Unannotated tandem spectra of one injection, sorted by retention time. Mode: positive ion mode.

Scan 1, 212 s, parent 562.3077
118.086 175
130.065 621
131.071 97
181.094 97
193.170 125
217.092 198
221.167 104
229.152 89
243.090 142
245.106 713
246.110 138
249.160 381
256.098 135
257.108 660
258.108 114
295.163 192
303.112 205
344.183 156
431.168 999
432.175 490
443.171 114
486.267 93

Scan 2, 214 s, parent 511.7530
86.093 74
130.057 83
142.999 78
171.151 63
189.166 69
191.118 87
219.017 128
237.027 84
245.115 156
254.137 109
261.032 80
271.061 77
279.035 111
280.067 78
362.183 65
463.290 112
464.295 75
481.085 212
491.237 96
500.248 999
500.748 518
501.253 223

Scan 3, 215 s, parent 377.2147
85.066 88
86.098 250
118.088 97
120.081 838
121.084 143
130.055 140
148.112 88
149.053 104
156.137 91
166.087 999
167.090 225
167.119 104
176.148 119
184.133 140
194.122 88
195.098 97
258.124 119
259.108 122
315.142 122
315.180 104
316.161 110
375.198 134

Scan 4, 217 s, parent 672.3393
104.048 49
116.070 98
129.065 80
156.082 68
162.090 46
184.076 999
185.078 147
224.088 45
229.153 75
233.127 189
234.129 57
244.126 65
261.120 213
262.126 68
269.167 215
279.130 90
297.160 460
298.165 223
376.186 746
377.194 226
378.194 46
504.246 59

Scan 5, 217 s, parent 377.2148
103.056 109
120.079 494
125.073 89
132.043 93
132.098 118
144.077 85
148.076 430
148.108 138
162.088 116
166.078 151
184.132 129
192.077 285
210.095 89
242.081 580
256.100 96
287.157 160
288.155 91
297.137 96
315.145 98
322.093 87
355.663 113
377.219 999

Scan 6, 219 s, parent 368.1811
83.082 97
93.016 115
116.067 85
120.050 85
125.108 175
174.024 87
184.096 489
188.039 127
195.109 386
196.116 100
220.133 202
223.101 154
229.152 115
237.077 94
249.067 106
251.102 999
256.140 91
261.105 97
273.136 103
282.186 260
285.104 91
301.129 250

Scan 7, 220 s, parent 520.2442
110.061 29
136.073 59
184.135 39
217.047 39
221.164 54
223.086 33
249.158 155
257.044 30
339.090 33
341.092 29
358.143 52
363.105 30
363.657 32
393.183 36
454.698 37
463.701 424
464.207 240
464.715 49
485.237 37
518.285 42
518.334 29
520.243 999

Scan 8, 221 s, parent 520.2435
120.078 35
127.086 47
135.081 38
136.075 72
167.051 48
202.040 33
233.027 42
273.115 51
313.332 39
326.104 55
344.126 33
348.146 38
415.689 46
443.226 34
453.959 35
463.703 295
464.200 140
464.703 69
505.250 46
514.221 35
517.197 47
520.245 999

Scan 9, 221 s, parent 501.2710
91.050 80
119.048 169
120.090 76
121.083 66
130.065 68
136.075 999
137.076 92
148.083 70
155.080 127
174.101 66
229.158 234
230.150 74
245.131 156
270.142 80
271.146 88
286.180 86
297.149 84
299.134 82
317.140 66
334.122 72
383.230 333
399.213 109

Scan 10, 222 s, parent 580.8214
84.044 68
86.092 68
101.069 48
120.079 40
179.154 98
181.096 44
199.111 53
207.147 247
208.151 40
217.130 40
227.103 76
229.148 35
235.145 999
236.147 174
242.148 40
245.123 43
251.159 36
342.184 46
344.183 228
345.184 82
401.222 31
455.264 38

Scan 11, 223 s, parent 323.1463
75.056 28
86.063 29
86.094 30
98.984 104
110.072 33
131.000 25
138.055 32
144.087 31
166.118 26
172.952 25
185.932 34
186.092 27
247.056 42
251.124 46
278.210 26
281.124 30
282.098 37
295.066 28
297.179 30
304.370 26
312.126 27
323.147 999

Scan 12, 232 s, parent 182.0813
85.075 123
105.031 106
125.071 144
130.964 76
138.078 127
140.959 85
141.955 97
152.093 110
153.143 110
155.116 224
156.067 80
164.067 216
165.064 152
169.060 135
169.992 102
182.084 999

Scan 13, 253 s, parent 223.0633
80.949 238
93.070 416
106.083 333
147.108 380
151.027 262
165.095 428
167.068 416
180.981 309
182.118 345
184.919 345
189.052 345
189.959 345
193.979 333
196.982 226
199.942 262
206.986 309
207.025 416
207.059 297
209.017 511
210.016 214
217.004 274
223.063 999

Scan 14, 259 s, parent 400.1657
152.107 38
181.132 33
195.102 43
218.098 36
230.076 36
244.103 38
258.106 106
268.095 35
270.103 147
271.102 48
282.099 58
284.115 174
285.122 49
287.110 35
298.096 54
312.108 100
327.071 33
354.162 108
361.054 51
380.324 66
398.325 38
400.165 999

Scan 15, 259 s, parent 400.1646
110.069 59
159.081 53
168.075 99
183.148 51
184.097 55
198.062 60
199.177 48
204.072 57
229.122 48
269.105 51
270.103 108
284.113 132
285.123 93
287.240 53
321.033 55
331.049 75
354.162 93
362.661 53
379.317 68
396.175 60
398.301 59
400.166 999

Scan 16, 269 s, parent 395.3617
83.085 94
97.083 94
99.985 71
100.959 91
147.049 77
156.046 86
168.059 86
197.197 303
198.209 140
209.995 91
229.094 88
295.089 97
299.051 77
311.188 103
349.172 77
349.856 80
358.219 160
363.866 97
365.871 91
379.319 342
380.306 77
395.359 999

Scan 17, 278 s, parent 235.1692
104.982 118
123.118 72
137.070 84
147.058 75
149.015 87
186.176 59
193.053 115
194.094 72
196.958 53
201.065 72
205.038 115
209.027 106
212.010 53
213.135 56
225.061 65
235.172 999

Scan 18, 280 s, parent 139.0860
76.925 113
78.930 84
82.024 88
85.010 99
95.047 70
121.075 373
121.098 70
122.083 59
139.082 999

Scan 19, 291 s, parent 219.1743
86.097 39
110.096 69
147.086 55
149.011 39
154.013 39
154.970 34
165.083 48
174.115 37
175.089 35
176.957 40
177.012 65
184.012 59
184.975 32
187.065 35
192.047 39
194.917 35
195.020 35
195.971 32
196.983 54
203.145 34
204.157 32
219.174 999

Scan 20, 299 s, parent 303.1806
91.051 124
118.993 134
150.081 89
152.998 213
156.998 141
161.085 93
165.156 113
170.019 100
171.012 573
173.019 168
199.073 103
201.061 110
201.996 124
205.001 113
211.146 110
221.104 172
237.096 340
254.072 120
259.152 103
284.095 106
301.069 117
303.182 999

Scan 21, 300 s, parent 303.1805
91.052 113
118.997 76
121.013 79
137.095 64
160.991 59
162.105 89
167.056 74
171.015 242
178.049 109
199.177 69
212.914 69
221.014 72
221.042 79
221.097 141
222.094 57
230.028 72
231.099 64
258.922 89
261.032 59
263.198 76
301.139 72
303.182 999

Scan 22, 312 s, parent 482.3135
102.088 35
109.078 40
110.071 28
123.117 63
138.899 34
164.130 42
175.051 31
215.003 33
231.086 34
244.083 63
283.263 999
284.270 237
285.261 75
303.033 32
303.290 33
307.077 30
329.204 39
332.038 28
402.357 73
449.283 35
454.942 29
482.316 446

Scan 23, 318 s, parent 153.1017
110.069 187
125.061 107
125.110 156
129.019 94
134.095 138
135.091 401
145.019 98
153.098 999

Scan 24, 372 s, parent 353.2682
75.027 80
77.004 91
85.100 69
95.038 87
95.076 124
101.041 98
115.021 73
131.091 77
157.095 69
217.185 95
235.073 87
237.184 77
240.106 80
246.227 113
293.091 66
303.129 95
307.063 77
313.291 66
331.181 73
349.314 98
351.247 91
353.268 999

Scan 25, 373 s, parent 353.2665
85.048 132
95.015 105
118.950 62
147.082 113
162.896 58
175.959 78
191.027 82
195.014 113
252.920 97
257.191 113
264.280 93
271.095 144
279.120 82
292.059 62
303.125 82
309.178 93
310.341 66
313.287 148
325.082 167
331.288 148
332.300 113
353.269 999

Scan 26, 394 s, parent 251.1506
84.076 82
93.043 120
110.069 615
120.989 144
127.037 135
132.045 163
137.042 115
167.112 62
178.135 130
211.148 255
224.119 135
247.156 135
251.150 999

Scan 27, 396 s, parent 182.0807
84.075 67
110.059 60
134.981 123
136.071 130
138.069 123
138.128 95
140.959 63
149.011 81
152.157 70
153.139 77
155.119 74
164.070 88
171.973 74
182.085 999

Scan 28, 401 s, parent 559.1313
151.043 16
155.081 16
212.034 17
223.071 40
225.045 44
226.056 24
227.035 22
282.946 16
285.025 23
286.998 19
295.823 20
300.058 28
355.065 32
356.076 20
357.069 31
369.040 17
371.095 24
372.106 43
373.099 18
374.101 21
403.695 16
559.128 999

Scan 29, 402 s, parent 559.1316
167.023 21
171.149 18
195.115 30
210.015 21
223.063 56
225.044 43
227.041 22
285.016 26
287.020 21
288.006 21
300.057 29
301.059 30
356.079 26
357.066 50
358.048 23
371.101 21
372.081 21
372.114 26
373.103 94
374.096 29
550.150 24
559.131 999

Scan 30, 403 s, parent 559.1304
133.023 61
187.963 66
208.005 49
209.131 53
221.080 55
223.065 70
225.045 72
249.856 51
259.893 57
269.009 59
277.167 55
284.052 53
298.083 66
301.055 140
305.021 68
355.062 78
357.076 78
360.197 78
466.143 63
475.280 59
555.823 55
559.132 999

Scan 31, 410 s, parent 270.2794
137.045 55
146.068 64
149.135 53
183.154 69
195.180 66
199.086 69
211.149 49
212.061 55
215.097 49
228.231 38
249.861 66
270.279 999

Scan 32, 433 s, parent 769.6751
151.021 68
166.960 33
179.001 138
180.003 58
181.979 59
182.987 39
194.995 125
196.000 42
196.974 127
197.011 306
198.011 43
198.992 229
210.988 132
213.005 182
214.004 96
214.987 132
229.003 238
230.006 46
231.017 35
247.012 47
267.095 53
769.674 999

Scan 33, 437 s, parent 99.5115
88.022 62
97.008 999
98.008 174

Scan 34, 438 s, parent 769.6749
164.983 107
176.983 46
178.999 141
180.001 41
180.954 42
180.981 221
182.991 173
194.996 269
195.996 53
196.973 167
197.010 477
198.008 105
198.994 280
210.989 190
213.002 238
214.986 265
217.003 94
229.001 631
230.000 79
231.005 88
247.013 131
769.671 999

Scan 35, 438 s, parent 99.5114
88.003 914
97.008 999
98.008 347

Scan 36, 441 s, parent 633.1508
75.038 24
223.063 80
224.049 19
225.047 62
226.044 54
227.037 33
242.067 19
268.979 33
270.983 20
283.043 23
285.018 30
301.043 21
355.062 29
356.070 43
357.067 75
371.109 35
373.102 90
374.097 53
431.077 20
446.120 21
519.110 22
633.149 999

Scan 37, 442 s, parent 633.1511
149.050 23
207.030 22
222.905 22
223.066 24
225.045 114
226.042 89
227.040 42
269.002 42
284.023 19
285.011 25
285.999 24
297.087 29
299.081 43
300.059 30
301.058 36
357.070 57
371.106 22
372.113 59
373.088 86
375.102 23
431.100 24
633.150 999

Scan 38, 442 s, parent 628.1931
167.053 300
223.064 455
225.043 999
266.998 161
281.052 117
283.031 189
285.011 459
286.008 161
297.085 310
298.085 155
299.065 790
300.064 210
355.069 810
356.070 413
357.064 183
359.028 187
371.099 769
372.104 606
373.098 167
429.095 193
430.084 123
445.121 334

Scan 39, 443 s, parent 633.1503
91.046 89
131.070 92
149.044 273
167.056 85
192.003 89
222.116 89
223.064 135
233.993 85
265.975 92
286.024 171
287.004 89
300.067 95
312.320 85
342.776 102
356.092 95
372.132 99
430.166 82
477.131 79
482.026 89
555.925 79
630.292 95
633.146 999

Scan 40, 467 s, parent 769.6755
164.985 94
179.000 115
180.981 141
182.997 66
194.995 231
195.995 44
196.980 138
197.011 289
198.009 52
198.992 161
199.015 115
210.991 110
213.006 324
214.007 44
214.987 100
217.000 62
229.001 330
230.003 132
231.015 39
232.995 65
247.012 158
769.675 999

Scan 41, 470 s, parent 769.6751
164.984 92
179.000 181
180.000 54
180.981 69
181.980 51
194.996 173
195.998 42
196.975 135
197.011 333
198.010 38
198.990 182
199.992 78
210.992 103
213.006 404
214.007 61
214.985 194
216.985 39
229.002 336
231.002 48
247.014 87
248.017 41
769.675 999

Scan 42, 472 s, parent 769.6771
164.984 55
179.002 98
180.981 64
182.990 20
194.996 192
195.997 34
196.975 77
197.012 215
198.010 33
198.991 136
199.993 19
210.991 55
213.008 170
214.011 20
214.988 105
217.001 42
229.000 152
230.000 68
230.976 18
232.998 23
247.013 72
769.674 999

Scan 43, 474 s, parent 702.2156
167.055 131
207.035 178
209.010 129
223.063 330
225.042 598
281.052 258
283.022 153
285.009 427
286.007 158
297.081 145
299.062 510
300.067 136
344.981 153
355.069 594
356.074 383
357.074 191
359.031 258
371.102 999
372.101 394
373.102 251
429.090 383
445.120 329

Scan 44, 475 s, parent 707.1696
167.054 50
223.065 64
225.045 117
227.032 50
285.013 64
287.015 40
299.060 60
300.063 44
301.065 58
302.062 51
356.070 70
357.065 61
371.104 98
372.101 86
373.100 84
374.093 62
429.088 42
430.093 64
431.092 78
447.128 52
448.120 46
707.170 999

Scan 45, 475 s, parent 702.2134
209.011 203
223.065 625
224.061 243
225.041 610
226.043 171
267.002 229
268.979 190
281.051 250
283.027 273
285.010 942
286.011 192
297.083 472
299.063 883
300.064 294
355.069 765
356.074 227
357.078 171
359.031 428
371.102 999
373.086 185
429.088 506
445.117 326

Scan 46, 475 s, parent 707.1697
91.055 39
223.067 53
225.045 51
225.062 38
226.052 47
297.083 63
299.058 57
299.083 39
300.066 47
301.057 45
355.073 67
356.069 47
357.068 83
361.030 37
371.103 85
372.101 59
373.102 173
431.093 84
445.120 46
447.119 37
448.125 40
707.165 999

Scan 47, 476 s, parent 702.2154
149.044 127
209.008 171
223.062 273
224.067 166
225.042 622
226.040 135
281.049 138
283.022 135
297.084 163
299.026 155
299.062 645
300.065 143
355.070 670
356.076 148
357.083 138
359.026 194
371.099 999
372.099 413
373.103 148
429.091 275
430.089 247
445.116 303

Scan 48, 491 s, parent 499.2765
75.026 54
118.991 85
119.084 88
137.008 133
159.117 74
184.891 74
230.158 74
234.084 68
239.088 68
254.150 62
286.092 59
286.761 68
376.145 34
383.038 76
409.305 51
482.372 54
499.276 999

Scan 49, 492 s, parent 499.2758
147.059 360
153.003 799
159.020 479
171.020 699
188.078 619
219.112 479
223.119 759
247.161 580
283.071 380
286.169 459
320.811 420
454.827 580
455.996 500
456.219 500
475.400 999
476.396 420
492.321 439
496.355 540
496.493 759
497.207 380
497.279 459
497.393 520

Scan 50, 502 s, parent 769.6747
164.986 35
179.000 122
180.980 72
182.997 42
194.996 172
195.995 24
196.975 65
197.011 212
198.011 21
198.991 82
210.992 62
213.007 179
214.006 32
214.985 110
216.985 24
217.001 28
229.001 216
230.001 33
231.010 28
232.997 33
247.013 49
769.675 999

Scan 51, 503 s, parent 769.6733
164.985 45
179.000 108
180.979 78
182.996 46
194.996 166
196.976 74
197.011 189
198.013 37
198.992 105
210.991 65
213.006 237
214.005 30
214.986 103
215.985 24
217.002 34
229.001 210
230.002 38
230.999 24
231.011 24
232.995 38
247.013 63
769.674 999

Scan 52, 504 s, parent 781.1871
223.064 163
225.041 132
268.000 46
285.013 123
286.017 74
297.081 108
299.064 188
300.059 75
301.058 57
355.071 185
356.068 132
357.067 65
361.034 68
371.103 206
372.104 82
373.102 104
429.091 85
431.091 61
445.119 103
446.125 50
447.123 70
781.191 999

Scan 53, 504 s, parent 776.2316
149.047 189
167.055 195
215.003 250
223.064 357
225.045 457
267.000 221
281.048 174
285.011 259
297.081 250
299.061 652
300.064 174
301.057 173
355.072 767
356.070 143
359.029 297
371.101 999
372.106 390
429.092 257
445.122 343
446.125 202
772.680 441
773.668 186

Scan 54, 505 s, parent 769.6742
164.984 49
179.001 124
179.998 35
180.979 106
182.993 47
194.995 150
196.976 54
197.011 228
198.012 59
198.991 167
199.990 26
210.990 63
213.006 264
214.006 40
214.986 134
217.003 28
229.001 212
230.002 56
231.013 38
232.996 56
247.011 76
769.674 999

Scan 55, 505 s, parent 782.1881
149.053 389
180.001 389
200.971 569
206.072 485
210.991 527
225.041 375
227.039 708
248.995 472
265.021 389
286.008 416
298.084 389
299.059 500
300.075 583
337.936 416
355.072 444
356.057 375
357.085 472
371.098 610
373.100 999
446.121 402
449.127 458
504.116 569

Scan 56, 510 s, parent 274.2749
94.063 92
122.093 79
176.124 127
187.108 86
195.041 51
221.109 103
255.170 86
256.271 62
257.270 154
259.142 68
274.276 999

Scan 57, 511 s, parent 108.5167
108.527 999

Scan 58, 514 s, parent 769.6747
164.985 60
179.000 225
180.979 118
182.994 42
194.996 299
195.996 35
196.977 116
197.012 343
198.012 55
198.991 219
210.989 108
213.006 345
214.006 63
214.986 182
215.983 42
216.999 44
229.001 327
230.001 49
231.005 51
232.994 69
247.011 120
769.675 999

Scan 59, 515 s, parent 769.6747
164.985 64
179.001 150
180.979 98
182.996 53
194.995 191
195.996 40
196.974 86
197.011 322
198.012 53
198.990 127
210.990 120
213.006 271
214.006 45
214.985 151
215.986 31
216.997 40
229.002 252
230.001 42
231.008 35
232.995 47
247.012 75
769.675 999

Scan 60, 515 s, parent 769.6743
164.986 93
179.001 153
180.001 32
180.978 110
182.997 31
194.996 206
196.976 101
197.011 273
198.011 54
198.991 143
210.990 94
213.006 260
214.006 70
214.985 169
215.985 31
217.002 36
229.002 252
230.002 42
230.998 35
232.996 85
247.012 87
769.675 999

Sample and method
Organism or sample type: Escherichia coli
Instrument: maXis 4G
Preparation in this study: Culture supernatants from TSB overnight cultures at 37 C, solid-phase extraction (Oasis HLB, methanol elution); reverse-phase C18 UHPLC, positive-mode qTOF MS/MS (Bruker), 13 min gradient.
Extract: solid-phase extraction, methanol eluate
Medium: tryptic soy broth
Material: culture supernatant
Data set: AMG Bloom Attack
MassIVE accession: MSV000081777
